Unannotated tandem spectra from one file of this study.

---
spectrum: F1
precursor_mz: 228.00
peak_list:
  - [53.000, 18]
  - [81.000, 100]
  - [105.000, 13]
  - [124.000, 26]
  - [150.000, 16]
  - [178.000, 8]
